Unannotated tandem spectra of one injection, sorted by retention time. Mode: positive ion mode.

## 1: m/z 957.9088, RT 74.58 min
563.6128  15
574.4340  20
603.7907  19
605.5309  19
673.7510  30
675.8052  86
689.7042  18
701.8131  100
939.7175  33
940.8854  26

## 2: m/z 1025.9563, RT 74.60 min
679.6075  15
739.8087  14
740.8289  21
741.7958  29
744.0043  28
769.8612  29
967.0272  15
1008.3379  30
1009.1155  50
1010.0597  100

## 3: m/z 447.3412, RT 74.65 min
85.1054  6
99.0906  8
141.0709  52
166.9678  3
289.0923  100
307.2101  28
387.0935  4
429.2718  19
430.2676  10
430.9947  2

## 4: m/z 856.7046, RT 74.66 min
183.9897  100
592.6141  2
600.5742  3
838.8174  6

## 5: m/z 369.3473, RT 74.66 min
109.0998  11
135.1150  16
147.1148  19
149.1304  9
161.1304  20
175.1457  9
243.2072  9
259.2386  9
327.0736  10
369.3467  100

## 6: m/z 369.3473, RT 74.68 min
135.0877  44
161.1284  55
189.1393  42
203.1772  56
233.2328  75
243.2157  100
257.2079  57
259.2764  59
287.2978  66
327.1751  43

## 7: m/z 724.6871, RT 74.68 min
93.0688  38
95.0843  100
105.0684  51
107.0839  47
109.0995  48
119.0839  63
133.0990  45
266.2794  87
361.2682  72
364.2549  64

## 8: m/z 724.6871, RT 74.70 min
266.3062  6
361.2734  28
364.3087  100
369.4402  5
664.5848  10
666.6171  8
681.6376  10
688.6385  8
706.6841  40
707.5697  37

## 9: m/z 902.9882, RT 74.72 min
575.5013  8
601.6453  7
603.6094  100
605.6273  9
629.6799  8
843.6593  39
844.6281  8
869.3198  8
884.6653  38
885.8406  49

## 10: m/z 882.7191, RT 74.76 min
184.0643  100
599.7077  6
616.5052  8
625.6019  7
675.3317  5
822.9196  5
823.9133  7
827.4346  6
864.2549  11
864.9507  33

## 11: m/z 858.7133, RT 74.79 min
184.0067  100
184.9932  9
410.5044  4
601.9319  6
800.4646  5
839.0502  4
840.0077  9
840.8979  5
841.5988  20
849.3917  7

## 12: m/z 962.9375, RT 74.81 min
577.6893  21
578.4902  29
655.5693  25
664.8459  100
878.8070  64
903.3829  31
918.0962  22
929.2456  19
945.7371  28
946.8798  71

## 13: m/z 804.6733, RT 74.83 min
184.0478  100
521.4824  4
591.3882  6
663.6378  4
744.6477  5
768.6711  4
781.0034  5
782.0360  5
786.7893  14
787.7443  11

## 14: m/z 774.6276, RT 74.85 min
184.1184  100
566.5144  3
714.5372  4
727.3363  2
731.4553  2
738.8671  3
742.2117  2
756.7242  6
757.4814  5
764.3885  2

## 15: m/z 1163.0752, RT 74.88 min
571.4231  59
906.4210  31
1051.0536  38
1065.5367  30
1076.4543  32
1121.5994  51
1127.1439  33
1131.3380  36
1145.0955  100
1151.8616  40

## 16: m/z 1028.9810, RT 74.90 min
647.6877  17
673.9229  21
729.8279  74
755.7347  28
969.0587  22
971.9963  21
994.3290  16
1010.9073  55
1012.0519  100
1028.9777  84

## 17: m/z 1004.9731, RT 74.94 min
593.6756  11
621.6734  15
649.6807  13
704.8103  16
705.7789  16
730.7946  18
731.7034  25
986.4175  13
987.2137  42
987.9812  100

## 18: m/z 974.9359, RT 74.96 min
623.6711  36
701.7129  37
900.9198  40
914.5905  68
937.6680  50
938.7638  81
944.0831  37
956.4456  42
957.1627  62
957.9835  100

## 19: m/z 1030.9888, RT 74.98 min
504.4916  18
675.8499  28
730.8564  37
757.9545  17
935.8062  16
971.2927  21
994.2887  19
1012.9178  64
1013.9303  100
1014.7095  21

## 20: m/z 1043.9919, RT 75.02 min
390.0707  31
523.4147  56
748.7699  41
805.7081  32
931.9456  100
983.9926  39
998.9211  42
1000.0304  53
1025.6188  58
1026.2214  70

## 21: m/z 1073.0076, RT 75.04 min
655.4561  20
662.6924  29
687.6807  100
689.7300  29
771.7931  30
790.7186  21
799.8009  39
1023.4500  21
1035.2871  28
1055.9226  37

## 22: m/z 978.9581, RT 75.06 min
564.4651  15
565.5105  21
704.9000  15
705.8331  56
816.8215  17
849.5607  18
920.7258  19
943.5656  24
960.9053  50
962.0179  100

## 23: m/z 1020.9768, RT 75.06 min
95.0844  10
97.0999  7
109.0997  8
111.1153  5
123.1152  6
137.1306  3
267.2645  4
663.6190  100
664.6228  4
719.6802  38

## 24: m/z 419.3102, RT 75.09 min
95.0842  9
109.1001  11
121.0992  5
123.0785  4
123.1154  4
135.0788  21
149.0212  100
207.9650  6
222.9725  6
361.1677  6

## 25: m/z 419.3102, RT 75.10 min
127.0525  51
148.9945  18
273.9688  4
275.1303  100
293.1782  34
359.1137  9
361.2092  4
383.2765  6
401.2950  20
402.3215  11

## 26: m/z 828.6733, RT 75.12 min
184.0098  100
572.4169  5
588.5582  4
689.2365  5
699.0386  5
738.9282  4
757.8392  5
810.1949  9
811.1130  27
811.9982  4

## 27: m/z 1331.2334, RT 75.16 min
519.4301  18
818.0093  24
891.9641  21
955.8124  14
1050.0779  14
1259.0671  14
1286.5300  20
1314.0857  61
1315.3868  100
1316.5039  18

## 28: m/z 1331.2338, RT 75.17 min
545.6536  30
751.5095  23
1056.1382  23
1142.5402  18
1220.4034  28
1268.1689  22
1285.5289  20
1287.0979  21
1313.5231  65
1314.4243  100

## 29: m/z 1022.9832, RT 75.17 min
95.0843  19
97.1000  12
109.0998  16
111.1153  7
123.1151  9
663.6191  27
664.6222  100
665.6248  99
720.6829  35
721.6871  44

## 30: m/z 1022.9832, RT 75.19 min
663.6778  38
664.7114  100
665.6907  92
719.7700  7
720.7521  28
721.7671  27

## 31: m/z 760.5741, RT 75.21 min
184.0169  100
281.0393  4
429.2237  3
504.2857  5
505.1923  9
547.3632  8
619.7177  5
700.5786  3
742.6841  7
743.8079  16

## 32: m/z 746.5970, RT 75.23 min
184.0313  100
547.4315  9
605.6047  22
686.5000  3
728.0411  3
728.6653  7
729.5464  11

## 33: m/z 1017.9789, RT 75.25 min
691.0699  57
692.6942  62
905.9641  71
933.0883  80
958.4551  71
981.7784  74
982.6849  65
986.0410  57
999.5015  99
1001.2812  100

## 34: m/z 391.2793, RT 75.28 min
113.0673  25
148.9357  87
166.9720  16
260.1823  2
261.0669  19
279.1145  100
373.3531  5

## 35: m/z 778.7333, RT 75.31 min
135.8578  4
184.0707  100
185.0742  28
186.0750  6
260.0498  4
261.1261  4
290.1104  5
450.4380  4
451.2234  4
654.6102  9

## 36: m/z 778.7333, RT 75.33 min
184.1240  27
392.3245  28
588.5544  28
654.5426  57
717.6263  23
733.6654  27
754.8511  37
760.9492  100
761.8434  44
770.2438  30

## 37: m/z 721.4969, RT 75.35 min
183.9853  100
185.0409  8
595.4752  6
658.1920  6
661.5339  13
662.9763  8
703.2477  22
703.9431  17
704.6671  10
712.3667  9

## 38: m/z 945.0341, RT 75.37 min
598.6486  11
618.7223  12
661.9639  10
762.8031  11
814.9946  14
864.9789  11
885.6040  17
923.4434  16
926.9108  58
927.9421  100

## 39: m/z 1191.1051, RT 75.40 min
770.5847  19
823.9248  15
890.0015  100
918.0127  32
928.8649  17
1130.5953  17
1132.1666  13
1143.1133  16
1154.2291  12
1173.2405  22

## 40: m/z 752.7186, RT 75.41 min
95.0842  27
133.0840  30
203.1766  23
277.2136  23
316.8987  31
361.2690  90
389.2999  85
392.2869  39
398.9911  25
400.9911  100

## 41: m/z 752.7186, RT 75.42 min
361.3311  20
364.3077  35
369.3071  20
389.3297  12
392.2899  100
611.5524  9
693.8840  13
694.8271  14
734.5901  46
735.5863  52

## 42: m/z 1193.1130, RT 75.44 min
647.7866  19
891.0596  94
892.0198  100
918.0308  23
920.0310  52
922.8101  18
971.0504  26
1129.5245  31
1157.1515  32
1175.2479  59

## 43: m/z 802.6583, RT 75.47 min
184.0335  100
185.0813  4
661.7760  3
760.4016  2
766.1414  4
766.9481  2
784.7001  9
785.9310  5
788.1956  3

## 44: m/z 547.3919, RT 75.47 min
109.1000  3
121.0634  3
121.1000  3
133.0841  8
193.0101  46
224.9749  4
248.2056  5
263.0154  12
292.2286  4
305.1339  100

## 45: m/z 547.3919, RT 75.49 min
192.9408  5
305.1064  100
323.1973  19
417.3358  7
435.2190  53
488.3640  5
489.3026  11
529.5638  30
530.3861  47
538.7756  8

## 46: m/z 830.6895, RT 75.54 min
183.9948  100
812.7592  4

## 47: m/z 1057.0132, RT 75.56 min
745.0415  42
791.1095  23
925.2312  22
998.7404  16
1009.2131  42
1022.4474  16
1023.4661  100
1036.0963  39
1038.8009  71
1041.2925  19

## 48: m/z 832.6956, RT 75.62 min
184.0250  100
185.0370  26
186.1188  10
355.1589  20
520.2788  6
593.7220  5
649.8671  5
772.7440  7
814.8456  18
815.6713  11

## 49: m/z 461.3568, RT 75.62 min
95.0840  12
135.0783  8
135.1122  7
149.0211  68
179.0233  7
222.9729  100
223.9746  46
224.9758  17
405.2101  7
461.3549  14

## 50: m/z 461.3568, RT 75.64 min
141.1246  33
289.1792  35
303.2873  27
307.2880  19
321.2722  11
401.2209  25
403.2938  28
415.4616  13
443.3434  100
444.3029  35

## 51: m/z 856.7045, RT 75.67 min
184.0113  100
673.7802  2
838.9459  4

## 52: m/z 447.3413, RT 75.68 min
141.0607  52
149.0127  6
289.0457  100
307.1760  29
387.2335  3
389.2560  4
405.2960  3
429.4279  16
430.3829  2

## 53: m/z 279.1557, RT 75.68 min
95.0844  28
109.0997  23
121.0996  17
123.0790  17
123.1153  20
149.0213  100
201.0437  16
219.0367  16
261.1577  23
261.2141  19

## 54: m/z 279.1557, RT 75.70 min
149.1113  21
167.0499  16
205.0289  100
219.1273  16
233.2286  16
237.1371  16
243.1712  12
251.2693  13
261.2520  72
262.2009  17

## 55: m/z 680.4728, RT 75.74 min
412.9827  12
619.3128  11
620.4656  25
621.3412  10
622.0369  19
624.4835  62
661.8279  13
662.5349  87
663.4119  100
664.3486  13

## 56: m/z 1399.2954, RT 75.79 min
561.5339  13
574.8490  12
820.9564  12
1210.6746  16
1325.5142  11
1358.6949  20
1363.5166  12
1382.4985  27
1383.4148  100
1384.5322  11

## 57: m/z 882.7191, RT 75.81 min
183.9976  100
600.4806  7
626.0825  5
770.9431  12
823.8054  17
843.9987  5
846.7255  5
852.3469  4
864.7603  17
865.8534  8

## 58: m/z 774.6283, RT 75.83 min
184.0127  100
185.0666  6
510.4885  3
714.7222  3
730.9747  3
731.6731  3
744.8118  3
750.9216  8
756.7410  8
757.6799  6

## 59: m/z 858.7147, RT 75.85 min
184.0753  100
184.9663  12
186.0270  7
594.6171  3
675.6909  4
717.7875  4
797.6514  4
801.1165  4
840.6664  14
841.6392  27

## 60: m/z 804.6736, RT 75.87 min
184.0114  100
185.1072  4
186.1558  3
591.4755  7
663.6396  3
729.6859  4
746.7352  4
768.1176  3
786.6934  23
787.7583  12

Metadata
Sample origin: Homo sapiens
MS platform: LTQ Orbitrap Velos
Preparation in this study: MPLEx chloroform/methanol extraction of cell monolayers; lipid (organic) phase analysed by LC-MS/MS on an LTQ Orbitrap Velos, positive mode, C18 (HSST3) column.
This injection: time: 0 h; material: cultured lung cells, lipid extract; strain: Calu-3; treatment: pandemic H1N1 influenza virus (Cal04); extract: MPLEx chloroform/methanol, organic phase (lipids); method: lipidomics LC-MS/MS, positive mode, C18 column, LTQ Orbitrap Velos
Data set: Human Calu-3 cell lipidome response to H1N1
